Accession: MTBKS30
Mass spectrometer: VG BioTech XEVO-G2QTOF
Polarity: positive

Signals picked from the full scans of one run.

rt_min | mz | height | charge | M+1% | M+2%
2.81 | 515.129 | 2.2e2 | - | - | -
2.81 | 413.144 | 1.9e2 | - | - | -
2.82 | 692.157 | 3.4e2 | - | - | -
2.82 | 146.060 | 3.1e2 | - | - | -
2.82 | 159.089 | 2.8e2 | - | - | -
2.82 | 113.963 | 2.8e2 | - | - | -
2.82 | 676.177 | 1.2e2 | - | - | -
2.84 | 674.148 | 4.0e2 | - | - | -
2.84 | 154.991 | 2.9e2 | - | - | -
2.84 | 184.989 | 1.2e2 | - | - | -
2.84 | 182.964 | 1.1e2 | - | - | -
2.85 | 171.990 | 3.9e2 | - | - | -
2.85 | 130.065 | 2.5e2 | - | - | -
2.85 | 172.075 | 1.9e2 | - | - | -
2.85 | 179.034 | 3.5e2 | - | - | -
2.85 | 447.110 | 2.3e2 | - | - | -
2.85 | 487.111 | 1.8e2 | - | - | -
2.85 | 341.074 | 1.8e2 | - | - | -
2.85 | 676.156 | 1.6e2 | - | - | -
2.85 | 661.190 | 1.2e2 | - | - | -
2.85 | 96.962 | 1.1e2 | - | - | -
2.86 | 517.129 | 3.8e2 | 1 | 44 | -
2.86 | 382.056 | 1.5e2 | - | - | -
2.86 | 693.162 | 1.3e2 | - | - | -
2.86 | 130.055 | 1.2e2 | - | - | -
2.86 | 159.967 | 1.2e2 | - | - | -
2.87 | 674.158 | 2.4e2 | - | - | -
2.87 | 736.154 | 2.1e2 | - | - | -
2.87 | 801.131 | 1.7e2 | - | - | -
2.87 | 735.147 | 1.2e2 | 2 | 81 | -
2.87 | 141.092 | 1.1e2 | - | - | -
2.88 | 726.210 | 2.7e2 | - | - | -
2.88 | 724.212 | 2.6e2 | - | - | -
2.88 | 803.129 | 2.5e2 | - | - | -
2.88 | 174.089 | 2.2e2 | - | - | -
2.88 | 659.149 | 2.0e2 | - | - | -
2.88 | 311.075 | 1.9e2 | - | - | -
2.88 | 163.031 | 1.8e2 | - | - | -
2.88 | 529.098 | 1.6e2 | - | - | -
2.88 | 806.097 | 1.3e2 | - | - | -
2.89 | 487.127 | 3.5e2 | - | - | -
2.89 | 711.219 | 2.1e2 | - | - | -
2.89 | 89.509 | 1.5e2 | - | - | -
2.89 | 403.079 | 1.2e2 | - | - | -
2.89 | 98.983 | 1.2e2 | - | - | -
2.92 | 513.104 | 3.1e2 | - | - | -
2.92 | 242.139 | 2.9e2 | - | - | -
2.92 | 129.017 | 2.8e2 | - | - | -
2.92 | 531.110 | 2.8e2 | - | - | -
2.92 | 658.139 | 2.4e2 | - | - | -
2.92 | 169.086 | 2.1e2 | - | - | -
2.92 | 724.201 | 1.6e2 | - | - | -
2.92 | 144.085 | 1.6e2 | - | - | -
2.92 | 739.168 | 1.4e2 | - | - | -
2.92 | 130.050 | 1.3e2 | - | - | -
2.92 | 99.079 | 1.3e2 | - | - | -
2.93 | 723.173 | 3.0e2 | - | - | -
2.93 | 674.134 | 1.5e2 | - | - | -
2.93 | 303.049 | 1.3e2 | - | - | -
2.94 | 721.158 | 2.8e2 | - | - | -
2.94 | 339.058 | 1.7e2 | - | - | -
2.95 | 305.071 | 2.7e2 | - | - | -
2.95 | 661.163 | 1.7e2 | - | - | -
2.95 | 467.125 | 1.4e2 | - | - | -
2.96 | 370.100 | 2.1e2 | - | - | -
2.96 | 177.053 | 1.5e2 | - | - | -
2.96 | 153.127 | 1.5e2 | - | - | -
2.97 | 181.048 | 1.8e2 | - | - | -
2.97 | 141.090 | 1.3e2 | - | - | -
2.98 | 156.966 | 1.7e2 | - | - | -
2.98 | 130.010 | 1.6e2 | - | - | -
2.98 | 148.061 | 1.6e2 | - | - | -
2.98 | 660.162 | 3.2e2 | - | - | -
2.98 | 449.034 | 2.0e2 | - | - | -
2.98 | 129.019 | 1.8e2 | - | - | -
2.98 | 209.044 | 1.7e2 | - | - | -
2.99 | 184.984 | 2.4e2 | - | - | -
2.99 | 370.091 | 2.2e2 | - | - | -
2.99 | 114.090 | 1.4e2 | - | - | -
2.99 | 614.181 | 1.4e2 | - | - | -
2.99 | 153.009 | 1.4e2 | - | - | -
2.99 | 98.986 | 1.4e2 | - | - | -
2.99 | 692.162 | 1.3e2 | - | - | -
2.99 | 165.091 | 1.2e2 | - | - | -
3.00 | 154.991 | 2.6e2 | - | - | -
3.00 | 721.176 | 2.0e2 | - | - | -
3.00 | 708.153 | 1.1e2 | - | - | -
3.00 | 96.958 | 1.5e2 | - | - | -
3.01 | 127.075 | 2.3e2 | - | - | -
3.01 | 692.179 | 1.9e2 | - | - | -
3.01 | 341.137 | 1.8e2 | - | - | -
3.01 | 706.163 | 1.8e2 | - | - | -
3.02 | 131.066 | 1.3e2 | - | - | -
3.02 | 365.143 | 2.4e2 | - | - | -
3.02 | 487.119 | 1.3e2 | - | - | -
3.03 | 89.506 | 2.4e2 | - | - | -
3.03 | 513.097 | 1.4e2 | - | - | -
3.03 | 130.050 | 1.2e2 | - | - | -
3.04 | 153.092 | 1.8e2 | - | - | -
3.06 | 135.042 | 3.3e2 | - | - | -
3.06 | 382.060 | 2.3e2 | - | - | -
3.06 | 731.167 | 2.0e2 | - | - | -
3.06 | 724.193 | 1.5e2 | - | - | -
3.08 | 499.121 | 3.5e2 | - | - | -
3.08 | 517.137 | 2.4e2 | - | - | -
3.08 | 246.041 | 1.8e2 | - | - | -
3.08 | 723.169 | 1.5e2 | - | - | -
3.08 | 760.104 | 1.3e2 | - | - | -
3.10 | 551.123 | 3.4e2 | 2 | 72 | -
3.10 | 561.096 | 2.7e2 | - | - | -
3.10 | 763.608 | 1.5e2 | - | - | -
3.10 | 689.167 | 1.3e2 | - | - | -
3.12 | 129.058 | 2.2e2 | - | - | -
3.12 | 139.041 | 2.0e2 | - | - | -
3.12 | 804.133 | 1.2e2 | - | - | -
3.14 | 171.102 | 3.6e2 | - | - | -
3.14 | 449.039 | 2.6e2 | - | - | -
3.14 | 369.087 | 1.4e2 | - | - | -
3.14 | 409.016 | 1.2e2 | - | - | -
3.14 | 452.017 | 1.1e2 | - | - | -
3.15 | 129.054 | 2.9e2 | - | - | -
3.15 | 217.153 | 2.5e2 | - | - | -
3.15 | 369.081 | 2.5e2 | - | - | -
3.15 | 325.096 | 2.5e2 | - | - | -
3.15 | 238.054 | 2.5e2 | - | - | -
3.15 | 410.028 | 1.7e2 | - | - | -
3.15 | 134.038 | 1.6e2 | - | - | -
3.15 | 167.107 | 1.5e2 | - | - | -
3.15 | 127.040 | 1.3e2 | - | - | -
3.15 | 153.055 | 1.1e2 | - | - | -
3.16 | 182.984 | 3.6e2 | - | - | -
3.16 | 335.072 | 2.0e2 | - | - | -
3.16 | 111.984 | 1.6e2 | - | - | -
3.19 | 188.959 | 2.6e2 | - | - | -
3.19 | 149.024 | 1.7e2 | - | - | -
3.19 | 449.049 | 1.5e2 | - | - | -
3.19 | 326.218 | 1.5e2 | - | - | -
3.19 | 380.020 | 1.4e2 | - | - | -
3.19 | 408.027 | 1.2e2 | - | - | -
3.20 | 641.174 | 2.1e2 | - | - | -
3.20 | 692.154 | 1.2e2 | - | - | -
3.21 | 129.018 | 1.8e2 | - | - | -
3.21 | 190.052 | 1.4e2 | - | - | -
3.22 | 158.001 | 3.1e2 | - | - | -
3.22 | 691.178 | 1.4e2 | - | - | -
3.22 | 141.957 | 3.2e2 | - | - | -
3.22 | 158.005 | 2.7e2 | - | - | -
3.22 | 128.952 | 2.6e2 | - | - | -
3.22 | 366.174 | 1.9e2 | - | - | -
3.22 | 183.099 | 1.3e2 | - | - | -
3.22 | 440.154 | 1.1e2 | - | - | -
3.23 | 472.243 | 2.1e2 | - | - | -
3.23 | 111.982 | 1.9e2 | - | - | -
3.23 | 153.129 | 1.8e2 | - | - | -
3.23 | 449.035 | 1.4e2 | - | - | -
3.24 | 169.981 | 2.5e2 | - | - | -
3.24 | 171.149 | 1.6e2 | - | - | -
3.24 | 484.197 | 1.5e2 | - | - | -
3.24 | 229.153 | 1.5e2 | - | - | -
3.24 | 238.058 | 1.4e2 | - | - | -
3.24 | 137.984 | 1.3e2 | - | - | -
3.24 | 184.984 | 1.1e2 | - | - | -
3.25 | 98.985 | 1.6e2 | - | - | -
3.26 | 112.017 | 1.9e2 | - | - | -
3.26 | 707.173 | 1.9e2 | - | - | -
3.26 | 200.123 | 1.5e2 | - | - | -
3.26 | 188.961 | 1.2e2 | - | - | -
3.27 | 202.950 | 2.8e2 | - | - | -
3.27 | 448.218 | 2.6e2 | - | - | -
3.27 | 200.129 | 2.2e2 | - | - | -
3.27 | 707.186 | 1.9e2 | - | - | -
3.27 | 449.039 | 1.8e2 | - | - | -
3.27 | 242.989 | 1.1e2 | - | - | -
3.28 | 456.070 | 3.6e2 | - | - | -
3.28 | 177.051 | 1.4e2 | - | - | -
3.28 | 660.160 | 1.1e2 | - | - | -
3.29 | 356.113 | 1.6e2 | - | - | -
3.29 | 405.166 | 3.8e2 | - | - | -
3.29 | 371.225 | 1.7e2 | - | - | -
3.29 | 674.152 | 1.6e2 | 1 | 48 | -
3.30 | 165.053 | 3.1e2 | - | - | -
3.30 | 171.992 | 2.6e2 | - | - | -
3.30 | 190.956 | 1.1e2 | - | - | -
3.33 | 165.055 | 3.3e2 | - | - | -
3.33 | 595.167 | 2.9e2 | - | - | -
3.33 | 113.964 | 2.7e2 | - | - | -
3.33 | 127.077 | 2.5e2 | - | - | -
3.33 | 479.158 | 2.4e2 | - | - | -
3.33 | 197.080 | 2.4e2 | - | - | -
3.33 | 746.186 | 2.4e2 | - | - | -
3.33 | 96.962 | 1.6e2 | - | - | -
3.33 | 156.967 | 1.5e2 | - | - | -
3.33 | 658.165 | 1.2e2 | - | - | -
3.33 | 148.059 | 1.1e2 | - | - | -
3.34 | 182.985 | 3.5e2 | - | - | -
3.34 | 202.954 | 2.8e2 | - | - | -
3.34 | 484.203 | 1.4e2 | - | - | -
3.35 | 207.068 | 1.9e2 | - | - | -
3.35 | 207.060 | 1.8e2 | - | - | -
3.35 | 167.109 | 1.2e2 | - | - | -
